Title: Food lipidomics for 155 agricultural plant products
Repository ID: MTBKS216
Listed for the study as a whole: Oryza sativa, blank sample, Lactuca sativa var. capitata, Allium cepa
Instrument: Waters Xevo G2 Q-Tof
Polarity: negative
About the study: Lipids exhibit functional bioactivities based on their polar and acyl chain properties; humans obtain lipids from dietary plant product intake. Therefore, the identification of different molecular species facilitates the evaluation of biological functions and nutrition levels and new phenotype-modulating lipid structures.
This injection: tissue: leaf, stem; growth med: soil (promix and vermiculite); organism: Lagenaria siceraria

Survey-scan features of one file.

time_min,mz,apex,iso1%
8.01,693.448,6.7e2,-
8.01,972.805,3.9e2,-
8.01,961.755,2.7e2,-
8.01,123.059,2.6e2,-
8.01,146.879,2.2e2,-
8.02,199.809,4.7e2,-
8.02,137.035,2.0e2,-
8.02,692.446,2.6e2,-
8.03,219.846,4.4e2,-
8.03,694.451,6.2e2,-
8.03,937.550,3.2e2,-
8.03,697.481,3.1e2,-
8.03,257.818,3.0e2,-
8.03,698.484,2.9e2,-
8.05,137.029,2.0e2,-
8.05,199.806,5.2e2,-
8.05,144.880,3.8e2,-
8.05,696.473,2.8e2,-
8.05,748.614,2.5e2,-
8.05,123.055,3.7e2,-
8.06,107.027,2.7e2,-
8.07,938.539,3.2e2,-
8.08,691.441,5.0e2,-
8.08,697.483,3.2e2,35
8.09,221.845,3.7e2,-
8.09,937.527,3.3e2,-
8.10,144.881,4.9e2,-
8.10,937.537,3.4e2,-
8.10,138.025,2.0e2,-
8.10,159.976,3.0e2,-
8.10,939.525,2.4e2,-
8.10,136.050,1.9e2,-
8.11,180.837,7.4e2,-
8.11,694.462,3.3e2,-
8.11,737.438,2.2e2,-
8.12,219.851,3.1e2,-
8.12,146.966,2.3e2,-
8.12,549.563,3.6e2,-
8.12,691.430,6.3e2,-
8.14,756.448,2.1e2,-
8.14,122.037,2.0e2,-
8.15,243.951,2.0e2,-
8.15,322.719,4.1e2,-
8.15,137.038,3.0e2,-
8.15,938.525,3.6e2,-
8.15,694.463,2.7e2,-
8.16,133.040,1.9e2,-
8.16,732.451,6.7e2,-
8.16,673.479,2.7e2,-
8.17,123.057,2.4e2,-
8.17,148.053,2.1e2,-
8.17,101.935,2.2e2,-
8.17,106.041,1.9e2,-
8.17,257.817,2.7e2,-
8.18,670.447,4.3e2,-
8.18,696.464,3.4e2,-
8.18,146.963,2.6e2,-
8.18,219.843,2.5e2,-
8.19,134.035,2.9e2,-
8.19,694.449,4.5e2,-
8.19,938.535,3.5e2,-
8.19,130.039,2.9e2,-
8.19,293.180,2.1e2,-
8.19,953.522,1.9e2,-
8.20,142.883,3.1e2,-
8.20,756.454,2.8e2,-
8.20,696.479,2.8e2,-
8.21,672.468,3.9e2,-
8.21,144.885,3.1e2,-
8.21,199.802,3.2e2,-
8.22,127.055,2.0e2,-
8.22,146.966,3.2e2,-
8.22,754.442,2.1e2,-
8.23,133.038,2.7e2,-
8.23,673.477,2.2e2,-
8.23,200.863,1.9e2,-
8.23,219.853,3.8e2,-
8.23,322.715,3.7e2,-
8.23,124.059,2.8e2,-
8.23,699.490,2.6e2,-
8.23,485.286,1.9e2,-
8.23,697.486,2.3e2,-
8.24,121.042,2.6e2,-
8.25,137.010,3.0e2,-
8.25,754.431,2.8e2,-
8.25,219.848,2.6e2,-
8.25,699.499,2.5e2,-
8.25,148.055,2.1e2,-
8.26,589.601,2.8e2,-
8.26,672.463,2.4e2,-
8.26,243.901,2.1e2,-
8.27,106.042,3.0e2,-
8.27,142.886,2.0e2,-
8.28,732.448,4.4e2,-
8.28,589.591,4.0e2,-
8.28,219.843,3.0e2,-
8.28,299.203,7.3e2,-
8.28,697.484,3.5e2,-
8.28,124.053,2.3e2,-
8.28,159.974,2.3e2,-
8.28,136.051,2.2e2,-
8.29,199.808,5.6e2,-
8.29,694.450,2.6e2,-
8.29,299.207,5.0e2,-
8.29,937.541,3.8e2,-
8.29,123.057,2.8e2,-
8.30,127.052,2.4e2,-
8.30,695.470,6.0e2,-
8.30,670.465,4.8e2,-
8.30,144.882,4.4e2,-
8.30,320.718,3.1e2,-
8.31,696.482,3.1e2,-
8.32,221.844,3.4e2,-
8.32,195.812,7.2e2,-
8.32,691.440,6.5e2,-
8.32,136.054,2.7e2,-
8.32,319.230,1.9e2,-
8.33,221.838,1.9e2,-
8.33,754.430,3.3e2,-
8.33,130.043,2.5e2,-
8.33,148.055,2.4e2,-
8.33,159.977,2.1e2,-
8.34,322.718,2.9e2,-
8.34,670.456,7.3e2,-
8.34,564.579,6.8e2,-
8.34,300.208,2.7e2,-
8.35,699.501,3.0e2,-
8.35,127.051,2.9e2,-
8.35,187.940,2.6e2,-
8.36,255.827,2.0e2,-
8.36,734.472,2.9e2,-
8.36,939.550,4.9e2,-
8.36,123.056,4.0e2,-
8.36,145.922,2.0e2,-
8.37,695.460,7.0e2,32
8.37,692.434,2.7e2,-
8.37,693.445,6.4e2,-
8.38,756.451,2.4e2,-
8.38,938.532,3.8e2,-
8.38,937.540,3.8e2,-
8.38,672.472,3.6e2,-
8.38,113.000,3.0e2,-
8.38,219.842,4.2e2,-
8.39,146.969,3.0e2,-
8.39,692.448,2.3e2,-
8.40,485.284,2.0e2,-
8.40,320.714,4.4e2,-
8.41,182.841,2.4e2,-
8.41,124.052,2.0e2,-
8.41,199.807,4.3e2,-
8.41,106.040,2.4e2,-
8.42,697.489,2.7e2,-
8.43,197.809,7.0e2,-
8.43,159.975,2.6e2,-
8.43,107.024,2.5e2,-
8.43,257.824,2.2e2,-
8.43,732.444,3.9e2,-
8.44,756.449,2.8e2,-
8.44,101.936,1.9e2,-
8.44,142.886,2.7e2,-
8.44,148.054,2.6e2,-
8.45,299.202,5.3e2,-
8.45,146.963,4.8e2,-
8.45,692.438,2.8e2,-
8.46,695.475,5.3e2,-
8.46,199.804,4.0e2,-
8.46,754.442,3.9e2,34
8.47,322.706,2.6e2,-
8.47,162.897,2.5e2,-
8.47,101.932,1.9e2,-
8.47,951.527,2.8e2,-
8.47,134.035,2.4e2,-
8.48,130.040,2.1e2,-
8.50,694.458,3.8e2,-
8.50,938.549,3.4e2,-
8.50,123.055,3.2e2,-
8.50,257.820,3.0e2,-
8.50,320.718,2.5e2,-
8.50,732.436,2.4e2,-
8.50,673.474,2.9e2,-
8.50,138.017,2.6e2,-
8.50,697.484,3.7e2,-
8.50,199.807,2.9e2,-
8.51,299.199,4.3e2,-
8.51,672.478,3.2e2,-
8.51,142.882,3.0e2,-
8.52,136.056,2.5e2,-
8.53,243.902,5.8e2,-
8.53,136.051,4.8e2,-
8.53,691.445,4.6e2,-
8.53,107.022,2.2e2,-
8.53,124.052,1.9e2,-
8.54,756.446,3.6e2,-
8.54,754.432,3.1e2,46
8.54,255.819,2.7e2,-
8.54,106.044,2.4e2,-
8.54,322.717,3.4e2,-
8.54,692.440,2.3e2,-
8.55,299.203,5.9e2,-
8.55,732.446,4.2e2,-
